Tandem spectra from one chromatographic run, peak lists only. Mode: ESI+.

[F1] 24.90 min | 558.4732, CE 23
[
239.2543 90%
340.2335 92%
361.1069 100%
536.9764 88%
]

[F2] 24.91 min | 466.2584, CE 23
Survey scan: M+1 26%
[
59.9580 93%
132.1595 84%
191.8454 91%
200.9373 87%
257.7867 86%
275.3275 77%
319.2336 81%
432.7142 100%
]

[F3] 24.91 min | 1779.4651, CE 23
[
163.7994 100%
197.7584 85%
234.5700 87%
528.8063 84%
778.6382 86%
1200.9685 94%
1279.8037 99%
1651.3082 96%
]

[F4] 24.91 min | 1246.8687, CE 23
[
233.9028 78%
255.0089 94%
282.3089 100%
578.0922 87%
]

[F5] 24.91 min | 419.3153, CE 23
[
113.0605 82%
282.9052 100%
300.1360 93%
394.0852 88%
]

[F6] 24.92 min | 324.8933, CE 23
[
50.9216 79%
63.3959 99%
76.8663 84%
80.6250 79%
87.2242 86%
113.7232 100%
149.0342 96%
163.1790 84%
257.3650 83%
]

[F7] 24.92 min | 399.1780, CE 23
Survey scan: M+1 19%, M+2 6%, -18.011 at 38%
[
103.9484 3%
130.0087 3%
136.0600 3%
273.1387 3%
387.6800 2%
399.1777 100%
]

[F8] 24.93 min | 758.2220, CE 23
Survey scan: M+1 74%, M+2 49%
[
80.9479 6%
100.1078 5%
135.9491 5%
149.0451 12%
159.1620 4%
167.0553 11%
221.0847 16%
225.0436 15%
239.0949 13%
281.0515 37%
295.1036 7%
299.0614 100%
341.0181 11%
355.0699 43%
356.0710 5%
359.0282 35%
369.1259 4%
415.0368 42%
429.0884 69%
478.5822 4%
503.1070 57%
758.2255 6%
]

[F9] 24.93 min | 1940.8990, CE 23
[
152.2761 71%
160.3172 72%
176.7433 61%
266.8597 75%
302.7607 68%
416.7828 74%
575.4331 69%
1374.5864 100%
]

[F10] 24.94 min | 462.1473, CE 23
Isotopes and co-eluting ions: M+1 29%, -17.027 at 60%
[
61.9281 71%
92.0893 88%
125.8919 74%
353.2691 84%
377.3619 100%
]

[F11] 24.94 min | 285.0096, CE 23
[
57.9263 100%
60.0424 86%
195.8204 96%
]

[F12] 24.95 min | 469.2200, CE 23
[
94.1133 25%
258.9937 23%
338.9837 26%
469.2196 100%
]

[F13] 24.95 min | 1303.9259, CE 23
[
136.8837 85%
153.8191 98%
246.9818 92%
361.0305 85%
440.2383 83%
597.0651 84%
702.3902 94%
816.2720 100%
870.3016 92%
]

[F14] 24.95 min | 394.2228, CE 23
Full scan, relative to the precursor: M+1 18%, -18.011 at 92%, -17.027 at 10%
[
52.0790 82%
132.8528 100%
141.8573 77%
154.9656 97%
168.1505 90%
168.8541 87%
363.6755 92%
377.1872 85%
]

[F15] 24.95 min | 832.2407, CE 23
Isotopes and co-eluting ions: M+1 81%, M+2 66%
[
99.1339 8%
149.0451 9%
178.2090 8%
221.0843 13%
239.0949 18%
259.2909 10%
275.3108 8%
281.0518 14%
299.0414 8%
299.0621 28%
355.0697 100%
355.6605 9%
415.0374 16%
429.0903 16%
437.6790 9%
498.2653 9%
594.6421 9%
]

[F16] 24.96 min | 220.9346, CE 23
[
90.9766 100%
100.8876 18%
]

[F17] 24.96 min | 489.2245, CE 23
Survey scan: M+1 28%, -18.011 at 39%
[
151.9512 8%
159.8715 10%
305.8071 8%
412.0347 9%
467.9593 8%
489.2244 100%
]

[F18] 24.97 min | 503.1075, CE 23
[
74.9436 33%
167.0554 44%
194.0258 33%
280.3118 31%
281.0517 45%
299.0615 100%
359.0286 42%
]

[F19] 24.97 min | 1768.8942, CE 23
[
153.6509 94%
191.5506 76%
226.5389 81%
313.3193 97%
334.3519 84%
1436.0709 86%
1447.3175 100%
1549.8395 95%
]

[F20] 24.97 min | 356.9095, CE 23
[
70.9414 64%
89.1195 57%
124.1606 70%
287.0070 100%
326.2401 57%
]

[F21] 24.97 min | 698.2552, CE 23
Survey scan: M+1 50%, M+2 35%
[
176.8353 25%
199.2121 23%
221.0855 23%
239.0945 33%
295.1034 100%
302.2906 25%
302.7578 26%
369.1234 38%
525.2820 26%
]

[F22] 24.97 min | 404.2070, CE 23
[
63.8984 70%
81.9689 74%
88.9782 100%
127.1096 66%
163.9792 65%
294.9703 68%
350.2104 68%
]

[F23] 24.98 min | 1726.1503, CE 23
[
175.8187 87%
231.7595 91%
344.2255 93%
525.3773 91%
1616.1912 100%
]

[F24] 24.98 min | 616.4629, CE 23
[
80.1142 82%
97.0731 99%
255.2347 100%
296.7173 86%
390.1414 97%
516.7661 95%
]

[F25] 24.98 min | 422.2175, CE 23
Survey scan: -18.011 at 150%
[
81.0304 92%
205.8795 88%
283.0644 94%
306.3370 100%
385.7946 88%
]

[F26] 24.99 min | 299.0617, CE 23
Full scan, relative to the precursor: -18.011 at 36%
[
57.0114 38%
166.1549 49%
299.0624 100%
]

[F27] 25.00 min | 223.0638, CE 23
[
55.9877 14%
93.1041 14%
223.0638 100%
]

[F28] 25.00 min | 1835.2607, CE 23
[
249.8195 100%
282.7049 84%
307.2824 86%
442.0803 97%
496.3396 86%
]

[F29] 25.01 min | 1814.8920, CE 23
[
219.6482 75%
245.4160 89%
261.0222 74%
318.3016 100%
382.1785 81%
432.2213 82%
454.6358 96%
1011.6185 77%
1117.7847 98%
1479.3363 90%
1497.3198 86%
]

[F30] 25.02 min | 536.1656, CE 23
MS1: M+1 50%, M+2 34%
[
122.0934 33%
177.0725 29%
203.8813 31%
209.0676 31%
233.8448 30%
277.9678 33%
281.0497 40%
299.0620 100%
383.7857 29%
415.0340 36%
456.3860 38%
503.1082 46%
]

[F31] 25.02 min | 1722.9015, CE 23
[
151.4466 85%
262.5150 88%
289.2954 89%
391.0647 80%
455.0613 81%
612.7002 89%
626.0818 85%
883.7266 100%
]

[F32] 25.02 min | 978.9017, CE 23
[
107.9667 93%
225.9275 88%
270.0933 85%
597.8716 100%
]

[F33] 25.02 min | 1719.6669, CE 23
[
198.3360 89%
221.8434 81%
281.2713 99%
303.9883 86%
380.6580 90%
465.6385 85%
731.0652 93%
859.2594 85%
950.0732 100%
1266.3975 90%
]

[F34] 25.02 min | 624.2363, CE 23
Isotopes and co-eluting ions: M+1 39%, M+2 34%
[
79.9491 48%
118.8603 50%
157.8947 51%
221.0843 62%
239.0949 48%
295.1034 100%
390.1299 54%
]

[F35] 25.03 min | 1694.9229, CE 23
[
201.7788 70%
208.1050 70%
218.6299 80%
229.2510 70%
239.1417 75%
240.2301 71%
421.9171 92%
506.1067 77%
537.3778 73%
1108.4957 100%
1404.2396 91%
]

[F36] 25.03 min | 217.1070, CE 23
[
64.9659 14%
82.9150 17%
155.0702 36%
198.8352 15%
217.1068 100%
]

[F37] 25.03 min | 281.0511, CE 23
[
50.8653 58%
52.8825 56%
53.7565 53%
55.8176 61%
71.7234 57%
124.2833 54%
170.7219 57%
171.7766 59%
281.0511 100%
]

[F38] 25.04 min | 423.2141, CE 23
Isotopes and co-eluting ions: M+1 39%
[
54.0796 9%
103.9702 10%
169.0463 9%
265.1517 8%
408.4053 9%
423.2134 100%
]

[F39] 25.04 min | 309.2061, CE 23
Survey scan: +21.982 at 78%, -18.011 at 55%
[
99.9443 82%
119.9948 95%
252.7190 100%
273.0705 88%
]

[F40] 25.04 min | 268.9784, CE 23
[
53.4663 79%
60.4193 93%
60.7924 100%
134.9359 87%
135.3374 93%
158.4648 92%
262.1469 92%
]

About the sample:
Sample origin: Homo sapiens
Acquired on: Thermo Orbitrap Exploris 240
Time: 48 hours post infection
Treatment: mock infection
Strain: HFF-hTERT fibroblasts
Material: cultured fibroblast cells
Run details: infection status: Uninfected
Study: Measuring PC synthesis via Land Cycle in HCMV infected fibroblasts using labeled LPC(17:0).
